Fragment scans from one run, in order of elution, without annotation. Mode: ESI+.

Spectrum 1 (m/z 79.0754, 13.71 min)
"m/z","I"
"61.011","341"
"62.019","83"
"62.990","37"
"63.998","999"

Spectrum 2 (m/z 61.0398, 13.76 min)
"m/z","I"
"61.011","172"
"61.040","355"
"61.065","999"
"61.084","175"

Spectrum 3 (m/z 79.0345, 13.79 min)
"m/z","I"
"61.011","348"
"62.019","86"
"62.990","34"
"63.998","999"

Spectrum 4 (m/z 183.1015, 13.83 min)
"m/z","I"
"55.054","69"
"67.054","104"
"69.070","71"
"81.070","162"
"93.070","135"
"95.049","134"
"95.086","340"
"97.065","109"
"99.044","461"
"104.964","112"
"105.034","151"
"107.086","64"
"109.065","131"
"109.101","171"
"111.081","74"
"119.086","198"
"121.101","140"
"123.044","133"
"123.081","520"
"123.117","174"
"127.076","111"
"137.060","103"
"137.096","532"
"137.132","67"
"141.091","96"
"147.081","111"
"151.039","103"
"151.076","96"
"155.086","263"
"155.107","63"
"165.091","521"
"165.128","142"
"166.985","129"
"168.094","186"
"169.086","99"
"183.102","999"

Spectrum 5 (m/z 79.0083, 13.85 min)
"m/z","I"
"61.011","349"
"62.019","83"
"62.990","35"
"63.998","999"

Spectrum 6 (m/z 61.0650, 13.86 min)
"m/z","I"
"61.011","154"
"61.040","307"
"61.065","999"
"61.084","154"

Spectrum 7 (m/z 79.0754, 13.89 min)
"m/z","I"
"61.011","349"
"62.019","80"
"62.990","35"
"63.998","999"

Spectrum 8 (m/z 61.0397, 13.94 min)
"m/z","I"
"61.011","133"
"61.040","280"
"61.065","999"
"61.084","144"

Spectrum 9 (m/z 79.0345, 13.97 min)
"m/z","I"
"61.011","348"
"62.019","83"
"62.990","37"
"63.998","999"

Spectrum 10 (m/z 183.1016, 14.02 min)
"m/z","I"
"57.070","46"
"69.034","44"
"69.070","47"
"71.049","69"
"81.070","112"
"83.049","46"
"85.065","44"
"88.969","41"
"93.070","74"
"95.049","120"
"95.086","154"
"99.044","208"
"104.964","51"
"105.034","56"
"109.065","68"
"109.101","159"
"119.086","76"
"121.101","54"
"123.044","109"
"123.081","327"
"123.117","53"
"125.060","93"
"127.076","53"
"136.990","44"
"137.060","53"
"137.096","291"
"137.133","49"
"141.091","50"
"151.039","77"
"151.076","47"
"155.086","233"
"155.107","88"
"165.091","265"
"166.985","48"
"168.093","118"
"183.102","999"

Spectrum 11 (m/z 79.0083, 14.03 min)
"m/z","I"
"61.011","354"
"62.019","83"
"62.990","38"
"63.998","999"

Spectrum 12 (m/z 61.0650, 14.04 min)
"m/z","I"
"61.011","138"
"61.040","265"
"61.065","999"
"61.084","130"

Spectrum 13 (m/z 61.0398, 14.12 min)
"m/z","I"
"61.011","123"
"61.040","256"
"61.065","999"
"61.084","133"

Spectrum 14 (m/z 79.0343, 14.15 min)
"m/z","I"
"61.011","342"
"62.019","85"
"62.990","37"
"63.998","999"

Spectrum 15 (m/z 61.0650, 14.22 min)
"m/z","I"
"61.011","139"
"61.040","287"
"61.065","999"
"61.084","131"

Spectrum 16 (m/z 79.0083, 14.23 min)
"m/z","I"
"61.011","341"
"62.019","81"
"62.990","37"
"63.998","999"

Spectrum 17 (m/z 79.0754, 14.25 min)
"m/z","I"
"61.011","347"
"62.019","83"
"62.990","38"
"63.998","999"

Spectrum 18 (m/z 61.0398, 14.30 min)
"m/z","I"
"61.011","129"
"61.040","268"
"61.065","999"
"61.084","129"

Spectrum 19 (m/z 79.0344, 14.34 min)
"m/z","I"
"61.011","345"
"62.019","81"
"62.990","35"
"63.998","999"

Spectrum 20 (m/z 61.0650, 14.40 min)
"m/z","I"
"61.011","125"
"61.040","281"
"61.065","999"
"61.087","6"

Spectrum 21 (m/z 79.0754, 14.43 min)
"m/z","I"
"61.011","342"
"62.019","84"
"62.990","33"
"63.998","999"

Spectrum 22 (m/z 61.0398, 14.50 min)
"m/z","I"
"61.011","124"
"61.040","264"
"61.065","999"
"61.087","6"

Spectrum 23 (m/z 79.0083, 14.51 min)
"m/z","I"
"61.011","344"
"62.019","87"
"62.990","36"
"63.998","999"

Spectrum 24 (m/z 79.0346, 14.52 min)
"m/z","I"
"61.011","340"
"62.019","83"
"62.990","35"
"63.998","999"

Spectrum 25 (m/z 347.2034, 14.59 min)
"m/z","I"
"93.070","308"
"107.086","431"
"109.065","359"
"123.081","322"
"133.101","347"
"135.081","312"
"137.096","327"
"147.081","440"
"149.096","396"
"159.081","329"
"159.117","360"
"161.096","411"
"163.073","519"
"203.107","394"
"225.128","322"
"227.107","381"
"227.143","300"
"241.123","445"
"241.159","313"
"255.138","311"
"255.175","303"
"259.133","457"
"269.154","413"
"283.133","494"
"283.170","868"
"285.148","319"
"287.128","369"
"287.164","541"
"301.143","565"
"301.180","608"
"311.127","383"
"311.164","638"
"315.178","363"
"329.137","736"
"329.175","999"
"347.203","575"

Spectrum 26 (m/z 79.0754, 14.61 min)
"m/z","I"
"61.011","344"
"62.019","82"
"62.990","36"
"63.998","999"

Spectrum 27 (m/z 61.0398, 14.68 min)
"m/z","I"
"61.011","98"
"61.040","255"
"61.065","999"

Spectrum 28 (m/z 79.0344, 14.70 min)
"m/z","I"
"61.011","352"
"62.019","82"
"62.990","36"
"63.998","999"

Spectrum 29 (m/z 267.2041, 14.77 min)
"m/z","I"
"81.070","30"
"93.070","28"
"107.086","36"
"121.065","29"
"121.101","39"
"123.081","41"
"145.101","30"
"157.101","41"
"161.096","38"
"161.133","36"
"177.127","37"
"179.107","34"
"189.128","33"
"191.107","32"
"203.107","31"
"203.143","87"
"206.152","999"
"207.117","39"
"207.138","30"
"208.167","46"
"209.117","36"
"211.149","29"
"221.117","35"
"221.133","35"
"221.154","49"
"225.092","34"
"225.127","34"
"231.139","45"
"239.106","31"
"239.143","41"
"249.091","32"
"249.111","36"
"249.148","135"
"249.163","28"
"252.181","39"
"267.204","132"

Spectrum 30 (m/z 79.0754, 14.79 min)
"m/z","I"
"61.011","346"
"62.019","84"
"62.990","36"
"63.998","999"

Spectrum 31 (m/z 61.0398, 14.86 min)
"m/z","I"
"61.011","109"
"61.040","244"
"61.065","999"
"61.087","7"

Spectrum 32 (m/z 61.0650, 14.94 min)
"m/z","I"
"61.011","101"
"61.040","256"
"61.065","999"

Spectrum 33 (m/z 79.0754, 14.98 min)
"m/z","I"
"61.011","340"
"62.019","80"
"62.990","34"
"63.998","999"

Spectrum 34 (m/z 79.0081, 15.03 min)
"m/z","I"
"61.011","340"
"62.019","81"
"62.990","36"
"63.998","999"

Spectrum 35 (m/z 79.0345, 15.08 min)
"m/z","I"
"61.011","340"
"62.019","87"
"62.990","37"
"63.998","999"

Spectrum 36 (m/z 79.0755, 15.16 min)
"m/z","I"
"61.011","347"
"62.019","84"
"62.990","36"
"63.998","999"

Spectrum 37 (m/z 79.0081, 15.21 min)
"m/z","I"
"61.011","339"
"62.019","86"
"62.990","36"
"63.998","999"

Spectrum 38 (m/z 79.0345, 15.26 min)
"m/z","I"
"61.011","342"
"62.019","84"
"62.990","37"
"63.998","999"

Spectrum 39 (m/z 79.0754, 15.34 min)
"m/z","I"
"61.011","343"
"62.019","83"
"62.990","34"
"63.998","999"

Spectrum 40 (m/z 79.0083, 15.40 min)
"m/z","I"
"61.011","346"
"62.019","80"
"62.990","37"
"63.998","999"

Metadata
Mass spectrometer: Q Exactive HF
Run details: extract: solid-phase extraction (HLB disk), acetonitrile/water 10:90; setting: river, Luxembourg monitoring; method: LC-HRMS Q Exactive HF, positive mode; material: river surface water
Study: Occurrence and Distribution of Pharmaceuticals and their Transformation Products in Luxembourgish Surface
